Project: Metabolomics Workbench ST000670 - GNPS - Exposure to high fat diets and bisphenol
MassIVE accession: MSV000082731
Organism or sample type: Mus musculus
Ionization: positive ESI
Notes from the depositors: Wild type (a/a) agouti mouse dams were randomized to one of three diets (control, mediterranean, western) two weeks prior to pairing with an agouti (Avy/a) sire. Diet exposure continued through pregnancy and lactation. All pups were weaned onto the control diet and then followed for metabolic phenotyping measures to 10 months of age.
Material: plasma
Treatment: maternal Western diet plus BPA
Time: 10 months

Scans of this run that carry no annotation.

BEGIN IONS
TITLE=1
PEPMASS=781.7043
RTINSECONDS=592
467.4077 28
493.4241 43
495.4396 8
521.4562 14
523.4750 5
549.4869 12
577.5186 35
598.4854 3
708.6287 4
745.6332 11
747.6419 7
766.6896 100
781.7089 8
END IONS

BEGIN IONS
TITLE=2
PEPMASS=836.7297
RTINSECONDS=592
184.0728 7
493.4221 21
495.4414 30
519.4385 38
521.4548 60
547.4703 52
549.4841 17
575.5017 37
577.5174 10
603.5281 6
775.6827 3
792.7056 100
END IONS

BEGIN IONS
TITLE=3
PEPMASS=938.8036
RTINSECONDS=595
88.1128 14
575.5009 4
577.5170 11
899.7097 4
923.7079 88
923.7759 8
935.7028 9
935.7789 55
938.8003 100
END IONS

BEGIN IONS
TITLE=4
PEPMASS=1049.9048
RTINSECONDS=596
184.0726 18
623.5023 4
647.5036 12
671.5038 3
769.6619 1
951.7433 2
968.7700 36
992.7711 12
1031.8881 1
1031.9156 3
1049.8989 100
END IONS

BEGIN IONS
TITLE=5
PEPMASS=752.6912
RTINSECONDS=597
88.0733 5
88.1127 21
143.0160 29
161.0237 6
329.2121 43
329.2284 6
413.2883 20
515.3712 11
515.4128 100
515.4492 22
532.3851 21
532.4063 8
532.4404 75
532.5453 6
689.2537 4
752.6812 36
END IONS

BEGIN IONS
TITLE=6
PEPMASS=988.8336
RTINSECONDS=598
88.1125 3
949.7208 29
964.8271 14
973.7182 36
973.7993 100
988.8233 25
END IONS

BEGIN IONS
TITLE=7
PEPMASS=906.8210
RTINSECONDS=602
203.1793 3
269.2264 3
287.2360 4
311.2582 7
337.2747 9
547.4731 40
549.4861 8
561.4880 5
573.4882 100
575.5026 31
585.4846 3
597.4881 27
599.5021 7
621.4858 12
623.5039 37
625.5196 3
649.5190 9
877.7286 18
888.8169 18
894.7534 63
END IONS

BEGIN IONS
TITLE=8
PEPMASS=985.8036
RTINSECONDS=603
598.4905 4
600.5015 3
623.5013 13
624.5058 31
626.5176 3
928.7449 7
945.7711 100
985.7966 26
END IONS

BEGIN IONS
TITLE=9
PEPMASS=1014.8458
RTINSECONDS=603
647.5016 10
649.5204 7
673.5174 12
977.7635 4
994.7825 100
1014.8408 15
END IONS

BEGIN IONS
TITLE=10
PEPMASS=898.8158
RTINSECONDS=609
574.4888 4
575.4965 8
576.5055 9
577.5088 8
597.4864 3
598.4895 12
599.4997 37
600.5061 86
601.5097 100
602.5205 14
603.5241 15
625.5114 3
626.5207 6
627.5245 8
863.7383 5
881.7487 77
895.8948 4
END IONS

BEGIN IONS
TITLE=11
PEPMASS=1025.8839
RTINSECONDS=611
184.0727 17
559.4708 2
561.4866 8
563.5041 3
573.4840 2
575.5032 2
585.4851 2
587.4984 2
599.5020 4
601.5175 1
769.6578 3
840.8107 1
841.7270 3
858.7522 26
1025.8945 100
END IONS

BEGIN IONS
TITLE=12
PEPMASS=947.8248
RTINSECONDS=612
203.1797 6
269.2264 6
287.2368 6
339.2897 17
340.2931 7
599.5004 4
600.5054 5
601.5174 6
602.5209 7
623.5028 6
624.5059 7
625.5187 77
626.5224 100
647.5005 8
648.5056 12
929.7551 3
930.7612 29
944.7480 4
END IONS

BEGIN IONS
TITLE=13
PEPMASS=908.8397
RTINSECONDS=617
263.2367 4
264.2674 4
575.5007 8
586.5923 3
599.5013 66
601.5171 100
603.5300 5
604.6025 6
625.5149 5
627.5324 4
863.7443 3
881.7564 12
890.8303 17
908.8416 8
END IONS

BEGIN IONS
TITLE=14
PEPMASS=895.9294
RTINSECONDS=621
88.1124 6
549.4886 6
551.5030 18
561.4887 76
563.5032 100
573.4865 6
575.5040 75
577.5186 12
587.5043 66
589.5187 24
599.5013 4
601.5200 58
603.5344 4
623.5049 13
808.5879 5
843.7412 9
860.7731 76
879.7477 4
END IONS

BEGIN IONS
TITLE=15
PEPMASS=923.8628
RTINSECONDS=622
311.2369 7
313.2728 7
549.4858 39
575.5024 99
576.5065 57
577.5178 100
578.5223 99
601.5168 11
602.5220 6
603.5323 16
623.5034 11
624.5057 26
625.5184 16
626.5211 10
627.5334 15
649.5187 16
650.5219 42
651.5341 18
905.8506 11
906.7614 37
907.7730 16
920.8230 5
END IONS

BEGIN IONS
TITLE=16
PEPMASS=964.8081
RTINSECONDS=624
339.2882 10
601.5184 27
603.5348 26
625.5187 26
627.5330 43
647.5010 4
649.5161 19
651.5362 8
675.5342 4
931.7770 13
948.7997 100
END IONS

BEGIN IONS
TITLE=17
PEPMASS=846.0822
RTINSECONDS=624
523.4706 27
549.4876 100
551.5049 31
577.5184 38
822.7534 45
END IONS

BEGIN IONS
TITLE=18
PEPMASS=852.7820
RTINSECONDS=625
523.4747 2
549.4873 9
550.4908 3
551.4979 9
552.4985 10
553.5026 8
554.5148 4
555.5149 2
575.5043 1
576.5078 4
577.5135 17
578.5140 21
579.5177 18
580.5303 8
581.5309 5
605.5372 1
606.5447 2
607.5456 1
822.7574 6
835.7565 1
846.7532 1
852.7852 100
END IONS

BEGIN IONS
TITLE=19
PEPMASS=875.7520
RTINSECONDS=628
263.2372 7
264.2407 3
265.2531 4
313.2747 4
339.2902 3
575.5016 72
576.5055 88
577.5167 60
578.5201 68
601.5175 66
602.5212 100
603.5371 21
604.5363 34
840.7540 7
858.7629 40
872.9860 8
END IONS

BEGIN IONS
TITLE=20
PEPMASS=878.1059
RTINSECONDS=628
575.5028 16
576.5076 53
577.5128 89
578.5185 100
579.5269 55
580.5302 41
601.5192 13
602.5234 45
603.5278 70
604.5320 67
605.5412 10
606.5441 8
860.7717 17
END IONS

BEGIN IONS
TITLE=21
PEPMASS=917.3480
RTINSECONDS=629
611.8798 7
612.8854 82
613.8931 50
614.8956 4
880.7449 6
917.3453 100
END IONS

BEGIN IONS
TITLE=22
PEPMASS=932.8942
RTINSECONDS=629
102.1275 6
611.8807 9
612.8859 100
613.8925 57
614.8956 6
917.3468 25
END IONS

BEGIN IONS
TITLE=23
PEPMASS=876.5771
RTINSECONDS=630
575.5040 31
576.5074 88
577.5121 100
578.5223 74
579.5262 65
601.5203 25
602.5234 86
603.5266 91
604.5388 10
605.5413 12
841.7551 3
859.7665 24
873.9771 6
END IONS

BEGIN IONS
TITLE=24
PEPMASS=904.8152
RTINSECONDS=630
602.5197 4
603.5258 10
604.5309 13
605.5369 11
606.5438 6
607.5479 3
879.7427 99
887.7910 5
904.8176 100
END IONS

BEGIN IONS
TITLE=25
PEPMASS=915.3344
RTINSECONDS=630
603.5256 1
604.5299 1
605.5371 1
609.8669 3
610.8743 28
611.8813 31
612.8868 18
613.8919 7
879.7411 2
904.8149 7
915.3354 100
END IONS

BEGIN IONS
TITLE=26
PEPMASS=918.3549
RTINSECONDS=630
611.8810 3
612.8868 10
613.8922 95
614.8983 10
915.3354 4
918.3520 100
END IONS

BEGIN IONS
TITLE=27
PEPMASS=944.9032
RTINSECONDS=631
88.1136 50
612.8861 11
613.8928 100
614.8957 12
918.3501 33
END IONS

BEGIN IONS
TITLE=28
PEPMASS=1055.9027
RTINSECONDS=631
184.0730 5
421.2027 5
477.2642 9
533.3255 8
757.6119 22
785.6099 85
944.8623 24
958.7806 28
958.8747 100
959.3743 6
1055.9158 94
END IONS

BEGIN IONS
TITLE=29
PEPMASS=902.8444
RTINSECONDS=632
575.5017 7
576.5052 8
577.5165 31
578.5219 28
579.5247 26
599.5023 6
600.5073 8
601.5160 48
602.5223 60
603.5282 100
604.5378 36
605.5413 40
627.5341 17
628.5385 25
629.5430 37
867.7699 7
885.7822 44
899.9095 5
END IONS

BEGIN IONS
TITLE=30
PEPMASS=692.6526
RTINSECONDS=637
369.3520 42
370.3554 100
371.3592 65
END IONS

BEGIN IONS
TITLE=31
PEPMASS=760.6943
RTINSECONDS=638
88.1122 8
184.0725 27
327.2297 6
369.3486 7
370.3531 10
371.3631 4
580.5377 4
692.6192 6
695.5731 100
695.6151 6
760.6920 6
END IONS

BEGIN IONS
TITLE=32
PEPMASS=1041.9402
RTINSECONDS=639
161.1325 2
369.3506 58
551.5031 10
577.5178 27
673.5889 10
850.7834 6
934.7877 10
934.8768 36
1041.9340 100
END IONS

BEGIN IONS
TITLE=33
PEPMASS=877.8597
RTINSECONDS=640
265.2527 6
575.5032 7
576.5067 14
577.5161 100
578.5197 93
579.5323 8
580.0931 6
580.5342 9
603.5320 75
604.5358 93
606.5490 4
860.7775 14
874.9913 6
END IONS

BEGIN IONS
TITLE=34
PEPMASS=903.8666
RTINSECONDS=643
575.5026 10
576.5068 14
577.5186 15
578.5223 23
601.5187 15
602.5223 27
603.5344 67
604.5370 100
605.5500 20
606.5530 31
629.5498 17
630.5543 33
632.5679 4
886.7941 14
900.9170 3
END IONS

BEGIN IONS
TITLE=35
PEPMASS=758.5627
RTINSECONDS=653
184.0730 28
383.3679 14
397.3867 1
680.6315 5
701.6240 5
758.5696 100
END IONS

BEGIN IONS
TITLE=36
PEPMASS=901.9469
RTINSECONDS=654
523.4727 4
551.5035 35
552.5131 11
553.5054 14
577.5175 12
578.5194 26
579.5316 78
599.5054 4
600.5027 4
601.5212 34
602.5222 61
603.5364 38
604.5392 22
605.5525 8
627.5392 4
628.5396 8
629.5406 6
758.5693 74
852.6801 5
852.8014 100
866.7758 4
884.7809 24
END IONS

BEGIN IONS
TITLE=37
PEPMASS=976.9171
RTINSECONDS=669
88.1126 6
674.6116 4
963.8364 100
973.7743 3
973.8927 57
976.9243 40
END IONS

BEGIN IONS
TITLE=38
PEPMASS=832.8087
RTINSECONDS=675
327.2305 4
535.5455 11
559.5430 11
580.5364 10
649.5182 5
695.5717 100
832.8067 18
END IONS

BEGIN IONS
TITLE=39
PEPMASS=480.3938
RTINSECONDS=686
88.1124 100
89.1160 47
90.1179 4
414.2712 5
480.3961 56
END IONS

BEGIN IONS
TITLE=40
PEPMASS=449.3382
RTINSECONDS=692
59.0625 11
149.0228 100
167.0325 7
279.1596 7
391.2835 25
449.3419 9
END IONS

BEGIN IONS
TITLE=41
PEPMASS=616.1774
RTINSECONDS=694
301.1422 6
413.2655 100
498.1487 3
557.1611 21
616.1761 91
END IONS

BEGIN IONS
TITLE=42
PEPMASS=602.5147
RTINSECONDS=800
88.1126 39
212.1169 30
385.3226 3
417.2555 4
441.3197 4
585.4457 8
602.5103 100
END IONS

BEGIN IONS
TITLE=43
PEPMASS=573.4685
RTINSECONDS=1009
59.0622 33
269.9742 1
384.3170 1
413.2664 1
413.2808 2
513.1371 3
513.2330 3
573.4662 100
END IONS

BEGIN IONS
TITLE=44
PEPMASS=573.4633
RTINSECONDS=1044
59.0621 28
88.1127 1
413.2675 2
415.2695 6
440.3770 1
471.1880 1
573.4666 100
END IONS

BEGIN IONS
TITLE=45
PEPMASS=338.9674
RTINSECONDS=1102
98.9749 9
116.9843 5
158.9958 7
177.0065 21
190.9532 4
195.0164 48
198.9879 4
208.9684 9
219.0174 5
237.0271 28
237.0644 10
250.9772 9
253.0022 4
256.0927 3
256.9658 4
274.9744 24
279.0706 6
292.9853 100
293.0201 10
316.0005 5
335.0309 10
338.9672 50
END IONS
